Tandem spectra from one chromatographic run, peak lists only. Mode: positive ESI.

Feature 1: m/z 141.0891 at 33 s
peak 97.0632 I=999
peak 99.0197 I=104
peak 112.0444 I=117
peak 113.0598 I=142
peak 121.0255 I=88
peak 122.0432 I=76
peak 123.0426 I=180
peak 123.0774 I=76
peak 131.0321 I=88
peak 141.0907 I=356

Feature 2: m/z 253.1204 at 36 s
peak 110.0715 I=49
peak 120.0817 I=47
peak 121.0402 I=169
peak 139.0497 I=57
peak 150.0963 I=52
peak 210.1301 I=49
peak 214.0873 I=54
peak 235.1074 I=625
peak 236.1086 I=77
peak 253.1188 I=999

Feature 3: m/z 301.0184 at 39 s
peak 102.0922 I=264
peak 123.1164 I=88
peak 185.0843 I=295
peak 186.0878 I=313
peak 187.0915 I=78
peak 202.1064 I=78
peak 204.0301 I=73
peak 221.0582 I=999
peak 222.0640 I=152
peak 223.0538 I=110

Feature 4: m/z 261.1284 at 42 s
peak 98.9837 I=102
peak 99.0409 I=89
peak 115.0724 I=51
peak 139.0387 I=48
peak 157.0889 I=48
peak 197.1184 I=51
peak 199.1053 I=48
peak 227.0839 I=49
peak 244.1356 I=77
peak 261.1292 I=999

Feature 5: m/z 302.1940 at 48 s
peak 81.0704 I=81
peak 102.0898 I=391
peak 123.0387 I=59
peak 123.1158 I=118
peak 139.0382 I=55
peak 141.1041 I=55
peak 166.0928 I=43
peak 221.0577 I=74
peak 254.1019 I=42
peak 302.1963 I=999

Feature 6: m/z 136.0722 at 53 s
peak 89.0583 I=210
peak 107.0475 I=30
peak 113.0498 I=42
peak 117.0887 I=39
peak 136.0736 I=999

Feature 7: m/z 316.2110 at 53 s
peak 132.0795 I=169
peak 157.0837 I=837
peak 179.0816 I=152
peak 183.1021 I=400
peak 188.0685 I=999
peak 203.0522 I=200
peak 205.0948 I=599
peak 216.1206 I=152
peak 314.1539 I=155
peak 316.2080 I=703

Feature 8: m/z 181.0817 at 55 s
peak 113.9599 I=98
peak 122.0602 I=72
peak 123.0286 I=84
peak 125.0966 I=70
peak 139.9620 I=105
peak 151.0208 I=72
peak 155.0676 I=58
peak 159.9664 I=137
peak 171.0853 I=116
peak 181.0831 I=999

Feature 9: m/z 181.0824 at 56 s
peak 79.0557 I=112
peak 81.0326 I=80
peak 81.0711 I=106
peak 95.0488 I=133
peak 107.0829 I=82
peak 112.9598 I=118
peak 131.0868 I=88
peak 137.0251 I=85
peak 150.0257 I=103
peak 181.0818 I=999

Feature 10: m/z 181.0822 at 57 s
peak 95.0861 I=106
peak 137.0221 I=80
peak 137.0904 I=76
peak 141.9574 I=269
peak 150.0622 I=116
peak 165.0534 I=73
peak 168.0228 I=90
peak 171.0865 I=80
peak 178.0479 I=80
peak 181.0827 I=999

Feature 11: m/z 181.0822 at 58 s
peak 111.0451 I=72
peak 120.0434 I=69
peak 129.9673 I=72
peak 131.9714 I=72
peak 140.9436 I=94
peak 140.9596 I=86
peak 141.9584 I=128
peak 163.0806 I=74
peak 166.0871 I=64
peak 181.0825 I=999

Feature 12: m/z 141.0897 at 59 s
peak 90.9468 I=53
peak 95.0856 I=81
peak 97.0634 I=999
peak 113.0982 I=111
peak 113.9618 I=75
peak 118.0465 I=71
peak 123.0434 I=49
peak 123.0711 I=61
peak 125.0938 I=49
peak 141.0902 I=643

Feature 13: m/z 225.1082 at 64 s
peak 111.0436 I=46
peak 114.0900 I=268
peak 114.1073 I=57
peak 126.0515 I=46
peak 131.0681 I=41
peak 158.9634 I=44
peak 200.9691 I=47
peak 207.1356 I=66
peak 223.0874 I=80
peak 225.1100 I=999

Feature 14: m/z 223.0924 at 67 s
peak 94.9865 I=68
peak 101.0568 I=49
peak 121.0197 I=57
peak 172.0636 I=55
peak 177.0876 I=72
peak 187.0962 I=53
peak 206.1110 I=63
peak 207.1484 I=63
peak 214.0598 I=53
peak 223.0936 I=999

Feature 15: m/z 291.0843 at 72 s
peak 99.0431 I=77
peak 123.0412 I=432
peak 139.0376 I=999
peak 140.0417 I=147
peak 147.0491 I=77
peak 165.0507 I=194
peak 207.0604 I=184
peak 233.0883 I=132
peak 249.0762 I=75
peak 291.0843 I=490

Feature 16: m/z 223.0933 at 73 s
peak 134.1414 I=28
peak 147.0487 I=31
peak 149.0970 I=22
peak 151.0717 I=23
peak 154.9323 I=25
peak 205.0868 I=34
peak 207.1331 I=29
peak 214.0892 I=27
peak 218.9575 I=22
peak 223.0918 I=999

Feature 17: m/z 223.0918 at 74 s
peak 113.0479 I=17
peak 114.0925 I=23
peak 127.0665 I=25
peak 145.0321 I=22
peak 161.1010 I=29
peak 172.1310 I=18
peak 177.0715 I=20
peak 190.9558 I=22
peak 204.0798 I=38
peak 223.0924 I=999

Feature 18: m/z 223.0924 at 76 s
peak 121.0994 I=16
peak 131.0465 I=16
peak 159.9666 I=15
peak 166.0628 I=20
peak 179.0896 I=15
peak 201.9664 I=16
peak 205.0797 I=26
peak 207.0996 I=21
peak 209.0934 I=16
peak 223.0942 I=999

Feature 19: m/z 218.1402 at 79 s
peak 81.0707 I=48
peak 99.0433 I=48
peak 110.0685 I=41
peak 123.0803 I=51
peak 125.0683 I=46
peak 155.1069 I=43
peak 165.0889 I=119
peak 183.1002 I=999
peak 184.1094 I=52
peak 201.1106 I=203

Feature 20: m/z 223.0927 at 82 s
peak 123.0008 I=14
peak 138.0992 I=19
peak 146.0859 I=14
peak 149.0913 I=12
peak 183.0225 I=17
peak 184.9592 I=14
peak 189.0959 I=14
peak 204.0668 I=18
peak 210.0405 I=16
peak 223.0918 I=999

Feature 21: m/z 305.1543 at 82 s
peak 83.0474 I=85
peak 137.0594 I=201
peak 154.0574 I=119
peak 191.0357 I=85
peak 205.9871 I=104
peak 265.0170 I=104
peak 273.1090 I=110
peak 286.1638 I=113
peak 303.1508 I=91
peak 305.1572 I=999

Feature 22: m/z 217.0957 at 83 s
peak 97.0557 I=44
peak 123.0803 I=42
peak 144.0773 I=103
peak 165.0895 I=55
peak 170.1520 I=49
peak 181.0829 I=87
peak 183.1013 I=999
peak 184.0981 I=47
peak 199.1020 I=49
peak 201.1099 I=167

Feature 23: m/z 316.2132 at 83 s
peak 85.0291 I=80
peak 115.0347 I=63
peak 137.0224 I=48
peak 149.0564 I=62
peak 159.0666 I=200
peak 176.0958 I=99
peak 216.1214 I=414
peak 217.1287 I=102
peak 218.0666 I=51
peak 316.2089 I=999

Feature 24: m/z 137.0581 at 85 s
peak 91.0542 I=48
peak 95.0495 I=75
peak 109.1033 I=56
peak 110.0125 I=80
peak 122.0355 I=99
peak 134.9740 I=48
peak 137.0588 I=999

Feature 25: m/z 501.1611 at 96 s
peak 137.0599 I=145
peak 281.1497 I=74
peak 303.1177 I=63
peak 307.0686 I=68
peak 429.1205 I=68
peak 466.1577 I=65
peak 494.1451 I=68
peak 499.1015 I=72
peak 499.1435 I=94
peak 501.1582 I=999

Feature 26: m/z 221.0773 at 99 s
peak 139.0740 I=101
peak 143.0003 I=63
peak 145.0114 I=69
peak 167.0710 I=79
peak 178.0801 I=67
peak 203.0860 I=85
peak 209.0366 I=71
peak 211.0620 I=97
peak 212.0708 I=71
peak 221.0754 I=999

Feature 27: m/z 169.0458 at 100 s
peak 93.0316 I=89
peak 109.0266 I=70
peak 109.0984 I=17
peak 111.0068 I=25
peak 125.0589 I=89
peak 126.0297 I=151
peak 141.0534 I=455
peak 151.0773 I=30
peak 155.0287 I=32
peak 169.0489 I=999

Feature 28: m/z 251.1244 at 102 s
peak 111.0832 I=77
peak 129.0742 I=93
peak 146.0696 I=77
peak 150.1012 I=71
peak 156.0158 I=82
peak 159.0091 I=60
peak 171.0914 I=77
peak 216.1141 I=74
peak 242.0891 I=110
peak 251.1230 I=999

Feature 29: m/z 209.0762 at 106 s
peak 95.9827 I=80
peak 115.0757 I=98
peak 143.0560 I=178
peak 151.1057 I=80
peak 158.0208 I=98
peak 165.0527 I=77
peak 173.0647 I=98
peak 184.9774 I=110
peak 198.0393 I=80
peak 209.0742 I=999

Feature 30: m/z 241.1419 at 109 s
peak 90.9512 I=190
peak 102.0901 I=999
peak 123.1149 I=430
peak 153.0521 I=223
peak 165.0857 I=162
peak 184.1776 I=307
peak 185.0805 I=167
peak 201.0116 I=162
peak 205.0796 I=279
peak 241.1442 I=502

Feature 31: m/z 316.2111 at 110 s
peak 81.0695 I=127
peak 102.0907 I=434
peak 123.1148 I=137
peak 194.0587 I=172
peak 197.0779 I=177
peak 209.0826 I=159
peak 251.0890 I=125
peak 263.0894 I=191
peak 281.0985 I=145
peak 316.2091 I=999

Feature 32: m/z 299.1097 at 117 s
peak 194.0545 I=261
peak 197.0802 I=128
peak 223.0560 I=122
peak 251.0865 I=133
peak 259.0649 I=411
peak 263.0937 I=124
peak 268.0695 I=999
peak 277.0755 I=355
peak 297.1248 I=172
peak 297.1664 I=283

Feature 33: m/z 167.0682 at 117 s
peak 84.9596 I=51
peak 93.0297 I=55
peak 99.0066 I=45
peak 107.0855 I=137
peak 121.1028 I=53
peak 122.0705 I=84
peak 123.0873 I=69
peak 125.9846 I=82
peak 151.0693 I=92
peak 167.0687 I=999

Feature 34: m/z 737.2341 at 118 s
peak 139.0385 I=124
peak 185.0791 I=273
peak 351.1034 I=112
peak 407.1229 I=85
peak 453.1334 I=114
peak 498.1505 I=999
peak 499.1467 I=98
peak 500.1537 I=88
peak 517.1304 I=136
peak 533.1003 I=98

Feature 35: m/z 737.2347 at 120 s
peak 185.0813 I=294
peak 268.0698 I=47
peak 351.0981 I=42
peak 361.0973 I=38
peak 406.1215 I=44
peak 498.1497 I=999
peak 498.6512 I=417
peak 499.1488 I=233
peak 501.1552 I=64
peak 517.1219 I=96

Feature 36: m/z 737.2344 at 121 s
peak 185.0787 I=277
peak 281.1047 I=69
peak 325.0865 I=65
peak 432.1357 I=70
peak 498.1500 I=999
peak 498.6510 I=479
peak 499.1500 I=253
peak 499.6556 I=93
peak 501.1516 I=98
peak 517.1175 I=158

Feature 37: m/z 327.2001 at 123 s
peak 89.0592 I=999
peak 133.0841 I=545
peak 136.0818 I=70
peak 177.1110 I=310
peak 221.1237 I=75
peak 280.1676 I=107
peak 281.1761 I=72
peak 283.1772 I=77
peak 325.1601 I=424
peak 327.2030 I=640

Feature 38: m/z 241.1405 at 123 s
peak 86.1003 I=148
peak 95.0393 I=108
peak 123.0748 I=129
peak 123.1143 I=113
peak 181.0960 I=158
peak 210.9729 I=108
peak 222.0783 I=129
peak 223.1273 I=113
peak 225.0996 I=198
peak 241.1390 I=999

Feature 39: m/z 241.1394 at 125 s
peak 86.0554 I=85
peak 129.0688 I=68
peak 135.0597 I=74
peak 148.0997 I=70
peak 163.1060 I=102
peak 194.0824 I=102
peak 205.1157 I=106
peak 207.1372 I=125
peak 223.1067 I=91
peak 241.1375 I=999

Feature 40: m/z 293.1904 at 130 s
peak 102.0905 I=262
peak 103.0938 I=32
peak 120.0783 I=39
peak 123.1157 I=168
peak 145.0503 I=61
peak 193.1379 I=438
peak 202.1066 I=213
peak 203.1110 I=32
peak 243.1465 I=48
peak 293.1915 I=999

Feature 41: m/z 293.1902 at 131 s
peak 102.0916 I=280
peak 123.1174 I=179
peak 128.1059 I=67
peak 145.0492 I=196
peak 193.1383 I=699
peak 202.1069 I=490
peak 203.1113 I=51
peak 228.1187 I=51
peak 275.1223 I=53
peak 293.1902 I=999

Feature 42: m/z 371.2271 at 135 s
peak 89.0599 I=799
peak 133.0843 I=999
peak 134.0876 I=80
peak 177.1084 I=441
peak 183.0675 I=82
peak 221.1394 I=204
peak 240.1503 I=77
peak 283.1746 I=84
peak 369.1875 I=94
peak 371.2242 I=776

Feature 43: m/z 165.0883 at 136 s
peak 84.9585 I=114
peak 119.0249 I=71
peak 119.0424 I=77
peak 121.0898 I=77
peak 125.0911 I=68
peak 130.0527 I=105
peak 147.0784 I=85
peak 161.0737 I=139
peak 162.0782 I=102
peak 165.0868 I=999

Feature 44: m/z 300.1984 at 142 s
peak 143.0931 I=521
peak 145.0482 I=417
peak 149.0565 I=555
peak 173.0975 I=340
peak 193.1369 I=806
peak 203.0676 I=475
peak 245.1182 I=536
peak 245.1499 I=270
peak 250.1535 I=524
peak 300.1977 I=999

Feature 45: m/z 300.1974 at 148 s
peak 102.0907 I=169
peak 123.1160 I=264
peak 159.0651 I=50
peak 179.1044 I=45
peak 193.1373 I=685
peak 202.1065 I=199
peak 206.1470 I=48
peak 216.1240 I=114
peak 298.1706 I=47
peak 300.1970 I=999

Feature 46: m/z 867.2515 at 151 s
peak 156.0101 I=398
peak 157.0138 I=38
peak 249.1113 I=218
peak 267.1212 I=149
peak 283.1530 I=40
peak 285.0190 I=999
peak 286.0212 I=179
peak 287.0153 I=300
peak 288.0157 I=59
peak 605.2106 I=41

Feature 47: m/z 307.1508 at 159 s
peak 116.1051 I=59
peak 145.0496 I=65
peak 158.9809 I=61
peak 181.0503 I=63
peak 206.1158 I=80
peak 207.1245 I=48
peak 207.1539 I=72
peak 290.1810 I=64
peak 305.1398 I=89
peak 307.1486 I=999

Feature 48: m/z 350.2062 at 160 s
peak 123.1157 I=275
peak 143.0936 I=370
peak 145.0488 I=397
peak 151.0347 I=397
peak 202.1051 I=354
peak 207.0643 I=854
peak 216.1237 I=208
peak 243.1438 I=999
peak 250.1556 I=301
peak 350.2061 I=992

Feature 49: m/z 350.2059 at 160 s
peak 143.0933 I=199
peak 151.0375 I=306
peak 177.0587 I=217
peak 202.1025 I=761
peak 207.0620 I=516
peak 216.1258 I=228
peak 243.1380 I=899
peak 250.1535 I=999
peak 348.2096 I=245
peak 350.2077 I=836

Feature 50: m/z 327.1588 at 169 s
peak 133.0638 I=290
peak 135.0818 I=138
peak 137.0583 I=999
peak 138.0613 I=198
peak 163.0756 I=426
peak 295.1317 I=326
peak 296.1359 I=156
peak 325.1656 I=263
peak 325.1925 I=177
peak 327.1561 I=563

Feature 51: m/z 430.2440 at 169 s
peak 99.0433 I=33
peak 115.0377 I=55
peak 123.1165 I=126
peak 159.0654 I=117
peak 160.0646 I=49
peak 216.1224 I=858
peak 217.1240 I=109
peak 242.1369 I=62
peak 291.0985 I=37
peak 430.2431 I=999

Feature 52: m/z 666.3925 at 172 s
peak 103.0409 I=129
peak 249.1120 I=110
peak 307.1485 I=247
peak 323.1826 I=107
peak 367.2022 I=153
peak 381.1884 I=118
peak 613.3523 I=204
peak 649.3624 I=326
peak 650.3699 I=123
peak 666.3940 I=999

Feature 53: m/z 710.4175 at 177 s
peak 103.0382 I=340
peak 335.1807 I=200
peak 337.1651 I=145
peak 353.1990 I=145
peak 381.1879 I=180
peak 396.2077 I=168
peak 407.1672 I=160
peak 425.2103 I=150
peak 693.3575 I=158
peak 710.4150 I=999

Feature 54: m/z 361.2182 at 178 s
peak 80.0538 I=79
peak 89.0599 I=127
peak 133.0851 I=261
peak 143.1051 I=78
peak 155.0982 I=78
peak 162.0679 I=79
peak 177.1123 I=207
peak 199.1206 I=65
peak 359.2207 I=76
peak 361.2189 I=999

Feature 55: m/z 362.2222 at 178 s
peak 80.0541 I=218
peak 89.0585 I=916
peak 90.0619 I=117
peak 102.0675 I=370
peak 124.0804 I=249
peak 133.0844 I=999
peak 155.0981 I=481
peak 177.1109 I=574
peak 221.1378 I=242
peak 362.2223 I=179

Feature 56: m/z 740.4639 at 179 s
peak 89.0576 I=288
peak 107.0458 I=152
peak 131.0682 I=157
peak 133.0839 I=456
peak 177.1161 I=375
peak 181.0461 I=160
peak 391.2134 I=157
peak 409.2216 I=144
peak 723.4365 I=540
peak 740.4576 I=999

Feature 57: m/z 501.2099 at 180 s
peak 119.0558 I=85
peak 127.0767 I=102
peak 133.0898 I=120
peak 181.0429 I=175
peak 211.0979 I=113
peak 329.1094 I=89
peak 499.2039 I=131
peak 499.2460 I=188
peak 499.3300 I=100
peak 501.2073 I=999

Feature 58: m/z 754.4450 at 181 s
peak 89.0524 I=262
peak 103.0364 I=366
peak 133.0874 I=557
peak 365.1946 I=257
peak 367.2136 I=360
peak 369.2214 I=235
peak 409.2287 I=382
peak 453.2777 I=257
peak 455.2214 I=235
peak 754.4436 I=999

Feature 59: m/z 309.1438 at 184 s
peak 117.0902 I=62
peak 121.0366 I=102
peak 127.0764 I=58
peak 209.1153 I=51
peak 273.1280 I=53
peak 291.1351 I=999
peak 292.1402 I=159
peak 293.1404 I=52
peak 307.1558 I=235
peak 309.1448 I=667

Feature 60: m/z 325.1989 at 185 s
peak 137.0583 I=196
peak 145.0492 I=102
peak 163.0775 I=125
peak 191.1420 I=55
peak 202.1044 I=106
peak 295.1321 I=92
peak 309.2247 I=65
peak 323.1484 I=83
peak 323.1808 I=93
peak 325.1980 I=999

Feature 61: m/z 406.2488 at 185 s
peak 80.0546 I=208
peak 89.0583 I=880
peak 102.0671 I=237
peak 124.0804 I=185
peak 133.0855 I=999
peak 146.0911 I=201
peak 155.0985 I=350
peak 177.1108 I=489
peak 199.1227 I=233
peak 221.1399 I=200

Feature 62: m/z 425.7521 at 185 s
peak 89.0592 I=850
peak 133.0846 I=999
peak 144.0783 I=278
peak 166.0900 I=288
peak 177.1148 I=373
peak 188.1026 I=521
peak 406.2417 I=172
peak 417.2427 I=448
peak 423.1992 I=243
peak 424.2043 I=174

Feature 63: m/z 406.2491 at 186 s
peak 80.0542 I=147
peak 89.0586 I=637
peak 102.0676 I=304
peak 124.0802 I=301
peak 131.0477 I=140
peak 133.0841 I=999
peak 155.0982 I=145
peak 167.0662 I=130
peak 177.1106 I=345
peak 221.1355 I=152

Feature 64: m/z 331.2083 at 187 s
peak 149.0605 I=8
peak 165.0842 I=10
peak 177.0871 I=9
peak 181.0471 I=32
peak 195.0961 I=7
peak 217.1348 I=7
peak 233.1638 I=7
peak 271.1118 I=8
peak 329.1905 I=101
peak 331.2074 I=999

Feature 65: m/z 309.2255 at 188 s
peak 99.0462 I=186
peak 117.0902 I=999
peak 149.0930 I=179
peak 159.0698 I=181
peak 273.1837 I=133
peak 291.1365 I=672
peak 291.1957 I=172
peak 292.1364 I=316
peak 293.1755 I=126
peak 307.1516 I=126

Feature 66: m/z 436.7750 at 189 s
peak 89.0585 I=999
peak 133.0845 I=857
peak 155.0971 I=197
peak 166.0891 I=244
peak 177.1142 I=740
peak 199.1236 I=239
peak 221.1380 I=249
peak 243.1499 I=187
peak 265.1608 I=237
peak 435.2293 I=556

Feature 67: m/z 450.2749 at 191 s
peak 80.0547 I=215
peak 89.0594 I=999
peak 102.0676 I=182
peak 133.0847 I=891
peak 146.0924 I=252
peak 155.0975 I=426
peak 168.1080 I=176
peak 177.1109 I=918
peak 199.1249 I=333
peak 221.1382 I=386

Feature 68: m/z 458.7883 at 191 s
peak 89.0588 I=895
peak 133.0841 I=658
peak 166.0889 I=166
peak 177.1109 I=999
peak 199.1247 I=286
peak 210.1160 I=249
peak 221.1367 I=394
peak 450.2728 I=143
peak 457.1427 I=281
peak 457.2247 I=244

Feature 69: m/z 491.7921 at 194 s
peak 89.0579 I=999
peak 133.0844 I=533
peak 166.0891 I=436
peak 177.1119 I=296
peak 188.1032 I=233
peak 210.1145 I=411
peak 221.1357 I=278
peak 243.1500 I=251
peak 483.2788 I=545
peak 483.7765 I=223

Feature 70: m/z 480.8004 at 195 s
peak 80.0571 I=187
peak 89.0599 I=707
peak 133.0850 I=970
peak 137.0609 I=205
peak 155.0961 I=248
peak 177.1121 I=999
peak 199.1227 I=330
peak 221.1470 I=383
peak 243.1440 I=190
peak 479.2627 I=546

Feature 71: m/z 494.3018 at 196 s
peak 89.0589 I=816
peak 102.0674 I=155
peak 124.0797 I=135
peak 133.0854 I=999
peak 155.0973 I=398
peak 168.1072 I=115
peak 177.1119 I=811
peak 199.1241 I=324
peak 221.1359 I=246
peak 243.1504 I=124

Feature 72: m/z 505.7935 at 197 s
peak 89.0596 I=999
peak 133.0844 I=660
peak 144.0777 I=346
peak 155.0988 I=280
peak 166.0896 I=308
peak 177.1109 I=640
peak 199.1243 I=290
peak 210.1196 I=256
peak 221.1346 I=312
peak 249.1450 I=230

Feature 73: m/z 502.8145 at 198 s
peak 87.0431 I=174
peak 89.0588 I=999
peak 133.0864 I=512
peak 144.0707 I=226
peak 177.1119 I=375
peak 199.1224 I=323
peak 265.1677 I=153
peak 280.1528 I=198
peak 469.2544 I=153
peak 501.2741 I=179

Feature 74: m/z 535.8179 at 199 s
peak 89.0607 I=711
peak 133.0830 I=999
peak 177.1097 I=727
peak 188.1039 I=354
peak 210.1153 I=490
peak 232.1286 I=486
peak 276.1517 I=435
peak 527.3043 I=723
peak 527.8025 I=443
peak 535.8187 I=649

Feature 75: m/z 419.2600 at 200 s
peak 125.0967 I=70
peak 145.0497 I=50
peak 181.0537 I=58
peak 192.0775 I=57
peak 245.1389 I=53
peak 261.1489 I=65
peak 341.1056 I=50
peak 417.1495 I=91
peak 417.2339 I=78
peak 419.2596 I=999

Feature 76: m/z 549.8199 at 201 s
peak 87.0431 I=139
peak 89.0585 I=999
peak 133.0854 I=756
peak 144.0769 I=338
peak 166.0873 I=449
peak 177.1109 I=397
peak 188.1021 I=388
peak 221.1398 I=189
peak 232.1271 I=240
peak 254.1477 I=128

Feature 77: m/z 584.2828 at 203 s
peak 89.0615 I=40
peak 125.0007 I=57
peak 184.0720 I=422
peak 581.3472 I=207
peak 582.3212 I=999
peak 584.2832 I=347

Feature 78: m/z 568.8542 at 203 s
peak 89.0588 I=160
peak 133.0836 I=269
peak 155.0978 I=93
peak 177.1124 I=123
peak 184.0732 I=999
peak 188.1055 I=141
peak 221.1354 I=110
peak 232.1312 I=106
peak 566.3077 I=77
peak 567.3101 I=295

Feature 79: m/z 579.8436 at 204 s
peak 89.0583 I=999
peak 133.0837 I=880
peak 166.0865 I=374
peak 177.1104 I=521
peak 184.0714 I=724
peak 209.0819 I=488
peak 221.1352 I=350
peak 339.1252 I=440
peak 571.3320 I=791
peak 579.8439 I=748

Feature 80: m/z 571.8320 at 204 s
peak 89.0583 I=242
peak 124.9978 I=73
peak 133.0851 I=173
peak 144.0754 I=112
peak 177.1127 I=170
peak 184.0724 I=999
peak 185.0735 I=66
peak 188.0976 I=83
peak 569.2975 I=61
peak 570.3068 I=581

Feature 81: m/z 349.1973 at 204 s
peak 99.0422 I=32
peak 149.0924 I=41
peak 207.1034 I=32
peak 260.0972 I=38
peak 331.2066 I=33
peak 333.1709 I=40
peak 333.2083 I=35
peak 347.1640 I=70
peak 347.1888 I=120
peak 349.1983 I=999

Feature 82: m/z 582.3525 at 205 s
peak 87.0422 I=168
peak 89.0584 I=535
peak 133.0846 I=999
peak 155.0977 I=400
peak 177.1108 I=734
peak 184.0721 I=157
peak 199.1251 I=223
peak 221.1373 I=386
peak 243.1510 I=172
peak 579.3200 I=127

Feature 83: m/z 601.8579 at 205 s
peak 89.0596 I=310
peak 133.0851 I=544
peak 177.1119 I=262
peak 221.1347 I=193
peak 359.1406 I=214
peak 582.3635 I=183
peak 591.3679 I=303
peak 593.8463 I=370
peak 599.8759 I=172
peak 601.8587 I=999

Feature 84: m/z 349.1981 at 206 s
peak 125.0585 I=46
peak 153.0838 I=45
peak 199.0314 I=47
peak 313.1657 I=80
peak 313.1902 I=55
peak 334.1971 I=54
peak 347.1494 I=54
peak 347.1804 I=90
peak 347.2621 I=47
peak 349.1963 I=999

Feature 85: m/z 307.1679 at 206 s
peak 107.0480 I=668
peak 131.0476 I=916
peak 133.0615 I=184
peak 147.0783 I=186
peak 159.0795 I=173
peak 173.0954 I=394
peak 187.1108 I=431
peak 213.1272 I=178
peak 305.1555 I=182
peak 307.1658 I=999

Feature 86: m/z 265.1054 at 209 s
peak 123.0783 I=77
peak 145.0635 I=246
peak 156.0594 I=79
peak 173.0349 I=111
peak 173.0585 I=431
peak 190.0585 I=218
peak 203.0668 I=90
peak 205.0839 I=999
peak 206.0905 I=186
peak 217.0840 I=324

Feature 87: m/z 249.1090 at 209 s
peak 134.0584 I=32
peak 190.1334 I=35
peak 205.1443 I=35
peak 219.0770 I=33
peak 231.1728 I=53
peak 235.0941 I=33
peak 236.1136 I=36
peak 238.0654 I=61
peak 247.0736 I=129
peak 249.1065 I=999

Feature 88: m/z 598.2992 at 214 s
peak 86.0969 I=31
peak 125.0006 I=58
peak 184.0720 I=999
peak 185.0765 I=92
peak 299.1030 I=45
peak 595.3041 I=33
peak 595.3517 I=96
peak 596.3544 I=63
peak 598.2982 I=715

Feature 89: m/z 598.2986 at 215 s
peak 124.9983 I=40
peak 184.0725 I=999
peak 185.0749 I=59
peak 299.1123 I=43
peak 595.2306 I=64
peak 595.3466 I=115
peak 596.3660 I=33
peak 598.2974 I=414

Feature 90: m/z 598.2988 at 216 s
peak 137.0583 I=65
peak 167.0674 I=85
peak 184.0733 I=999
peak 185.0751 I=80
peak 287.1311 I=139
peak 367.1794 I=77
peak 595.3627 I=852
peak 596.3156 I=179
peak 596.3659 I=272
peak 598.3030 I=625

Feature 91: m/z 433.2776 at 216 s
peak 125.0951 I=43
peak 127.0738 I=25
peak 191.0669 I=32
peak 193.0542 I=25
peak 205.0836 I=29
peak 309.2646 I=30
peak 413.2133 I=25
peak 431.2042 I=31
peak 431.2418 I=63
peak 433.2753 I=999

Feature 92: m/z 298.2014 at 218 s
peak 95.0852 I=157
peak 113.0896 I=184
peak 141.0882 I=108
peak 154.0761 I=111
peak 154.1234 I=123
peak 157.1010 I=148
peak 172.1342 I=240
peak 184.0486 I=105
peak 195.1026 I=178
peak 298.1987 I=999

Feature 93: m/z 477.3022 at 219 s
peak 111.0392 I=43
peak 137.0578 I=46
peak 151.0768 I=36
peak 232.0758 I=35
peak 253.1407 I=47
peak 459.2298 I=41
peak 474.2835 I=35
peak 475.2343 I=76
peak 475.2608 I=66
peak 477.3022 I=999

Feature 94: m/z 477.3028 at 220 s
peak 97.1006 I=35
peak 127.0736 I=46
peak 163.1088 I=36
peak 167.0689 I=39
peak 251.1599 I=40
peak 457.2473 I=36
peak 465.1510 I=36
peak 474.2535 I=38
peak 475.2473 I=73
peak 477.3011 I=999

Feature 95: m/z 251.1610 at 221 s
peak 163.0698 I=46
peak 166.0952 I=33
peak 191.0831 I=38
peak 200.1493 I=40
peak 201.0984 I=47
peak 211.0634 I=36
peak 234.1459 I=36
peak 235.1289 I=43
peak 242.0986 I=45
peak 251.1589 I=999

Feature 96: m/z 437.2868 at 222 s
peak 83.0488 I=68
peak 167.0668 I=54
peak 177.1254 I=50
peak 180.1054 I=62
peak 241.0765 I=49
peak 377.2248 I=90
peak 435.1416 I=62
peak 435.2340 I=585
peak 435.2719 I=395
peak 437.2874 I=999

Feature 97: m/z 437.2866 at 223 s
peak 147.0337 I=124
peak 159.0342 I=97
peak 193.0718 I=102
peak 195.0569 I=114
peak 210.0906 I=112
peak 221.1395 I=102
peak 417.2260 I=97
peak 435.2363 I=837
peak 435.2668 I=824
peak 437.2850 I=999

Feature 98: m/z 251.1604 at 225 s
peak 120.0827 I=50
peak 121.0636 I=55
peak 135.1176 I=50
peak 148.1060 I=53
peak 153.0664 I=59
peak 206.1145 I=53
peak 216.0018 I=107
peak 232.0197 I=51
peak 235.1442 I=66
peak 251.1625 I=999

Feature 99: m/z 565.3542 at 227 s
peak 126.0645 I=55
peak 149.1284 I=49
peak 167.0650 I=70
peak 265.1611 I=67
peak 355.1183 I=82
peak 513.2600 I=53
peak 546.2770 I=57
peak 563.2733 I=107
peak 563.3464 I=192
peak 565.3592 I=999

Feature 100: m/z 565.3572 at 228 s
peak 85.0658 I=78
peak 166.0430 I=90
peak 167.0691 I=97
peak 181.0455 I=103
peak 189.0442 I=73
peak 323.1038 I=89
peak 563.2424 I=126
peak 563.3062 I=258
peak 563.3491 I=150
peak 565.3589 I=999

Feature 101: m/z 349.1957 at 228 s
peak 83.0478 I=77
peak 97.0664 I=101
peak 144.9633 I=80
peak 167.0537 I=75
peak 190.0979 I=80
peak 213.1441 I=78
peak 242.1779 I=71
peak 291.1551 I=119
peak 347.1821 I=90
peak 349.1978 I=999

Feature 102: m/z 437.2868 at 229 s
peak 125.0929 I=79
peak 151.0720 I=77
peak 175.1123 I=55
peak 205.1211 I=60
peak 233.0690 I=58
peak 316.9130 I=70
peak 389.1273 I=58
peak 419.2097 I=91
peak 435.2660 I=676
peak 437.2882 I=999

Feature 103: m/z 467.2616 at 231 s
peak 111.0866 I=178
peak 167.0678 I=267
peak 167.1062 I=270
peak 195.1003 I=205
peak 251.1208 I=537
peak 252.1296 I=187
peak 265.1450 I=231
peak 465.1643 I=267
peak 465.2479 I=969
peak 467.2585 I=999

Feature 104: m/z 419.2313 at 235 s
peak 171.1037 I=204
peak 213.1114 I=374
peak 227.1274 I=500
peak 231.1208 I=586
peak 245.1364 I=999
peak 383.2046 I=362
peak 401.2156 I=768
peak 402.2191 I=266
peak 417.2291 I=448
peak 417.2494 I=504

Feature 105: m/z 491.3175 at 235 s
peak 123.1151 I=25
peak 125.0974 I=23
peak 173.0991 I=29
peak 176.1375 I=23
peak 191.1065 I=25
peak 335.1808 I=42
peak 457.2528 I=29
peak 475.2542 I=24
peak 489.2446 I=94
peak 491.3185 I=999

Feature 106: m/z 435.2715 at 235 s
peak 157.0840 I=39
peak 227.1241 I=40
peak 319.1499 I=36
peak 335.1837 I=47
peak 335.2215 I=28
peak 399.2233 I=29
peak 401.2197 I=70
peak 433.2164 I=120
peak 433.2571 I=186
peak 435.2700 I=999

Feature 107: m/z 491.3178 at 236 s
peak 161.0914 I=22
peak 203.1417 I=20
peak 221.1528 I=18
peak 375.2562 I=23
peak 457.1855 I=20
peak 471.2171 I=18
peak 475.3021 I=19
peak 488.2901 I=16
peak 489.2516 I=74
peak 491.3189 I=999

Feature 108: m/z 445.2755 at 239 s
peak 125.0923 I=47
peak 154.0912 I=41
peak 169.1265 I=60
peak 375.2512 I=44
peak 393.2584 I=50
peak 409.2266 I=42
peak 409.2680 I=43
peak 410.2328 I=54
peak 443.2013 I=62
peak 445.2773 I=999

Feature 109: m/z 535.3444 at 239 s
peak 191.1444 I=38
peak 301.1658 I=39
peak 319.1501 I=36
peak 319.1988 I=31
peak 517.3038 I=44
peak 518.3080 I=31
peak 532.2520 I=47
peak 532.2913 I=47
peak 533.3062 I=230
peak 535.3408 I=999

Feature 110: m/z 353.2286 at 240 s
peak 95.9742 I=62
peak 126.0878 I=39
peak 235.1256 I=52
peak 250.1151 I=42
peak 255.0747 I=45
peak 271.2077 I=53
peak 329.0839 I=38
peak 351.1776 I=44
peak 351.2127 I=188
peak 353.2282 I=999

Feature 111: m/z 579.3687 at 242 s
peak 177.0610 I=43
peak 249.1484 I=38
peak 367.2107 I=41
peak 521.3100 I=42
peak 543.3303 I=44
peak 576.3154 I=54
peak 576.3581 I=84
peak 577.2625 I=97
peak 577.3325 I=401
peak 579.3664 I=999

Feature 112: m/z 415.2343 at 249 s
peak 97.1029 I=261
peak 125.0969 I=150
peak 183.1396 I=126
peak 189.1107 I=185
peak 211.1332 I=138
peak 239.1293 I=132
peak 371.2354 I=153
peak 397.2178 I=144
peak 413.2455 I=159
peak 415.2349 I=999

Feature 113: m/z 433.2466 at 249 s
peak 125.0958 I=183
peak 171.1001 I=365
peak 189.1126 I=134
peak 227.1260 I=581
peak 245.1374 I=999
peak 246.1445 I=127
peak 397.2215 I=224
peak 415.2309 I=660
peak 431.2486 I=216
peak 433.2524 I=693

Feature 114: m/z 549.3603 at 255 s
peak 123.0800 I=28
peak 153.0499 I=18
peak 207.0986 I=18
peak 333.1889 I=24
peak 359.1432 I=35
peak 546.2594 I=22
peak 547.2845 I=95
peak 547.3293 I=52
peak 547.3621 I=46
peak 549.3613 I=999

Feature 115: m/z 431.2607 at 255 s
peak 125.0962 I=38
peak 171.1019 I=49
peak 209.1187 I=32
peak 231.1037 I=36
peak 395.2406 I=31
peak 413.2354 I=34
peak 415.2285 I=32
peak 429.2206 I=51
peak 429.2640 I=38
peak 431.2600 I=999

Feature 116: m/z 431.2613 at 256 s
peak 99.0801 I=33
peak 125.0960 I=29
peak 221.0734 I=40
peak 359.2515 I=37
peak 395.2839 I=53
peak 396.2815 I=37
peak 397.2141 I=44
peak 429.1843 I=40
peak 429.2675 I=59
peak 431.2604 I=999

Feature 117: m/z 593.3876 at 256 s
peak 227.1270 I=56
peak 245.1373 I=48
peak 306.1711 I=46
peak 437.2480 I=48
peak 590.3861 I=75
peak 591.2766 I=85
peak 591.3142 I=163
peak 591.3553 I=155
peak 591.3958 I=58
peak 593.3865 I=999

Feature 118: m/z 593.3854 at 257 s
peak 102.0691 I=36
peak 267.1528 I=26
peak 287.1333 I=31
peak 555.3104 I=28
peak 575.3155 I=37
peak 590.3321 I=45
peak 590.3893 I=56
peak 591.3164 I=101
peak 591.3875 I=50
peak 593.3854 I=999
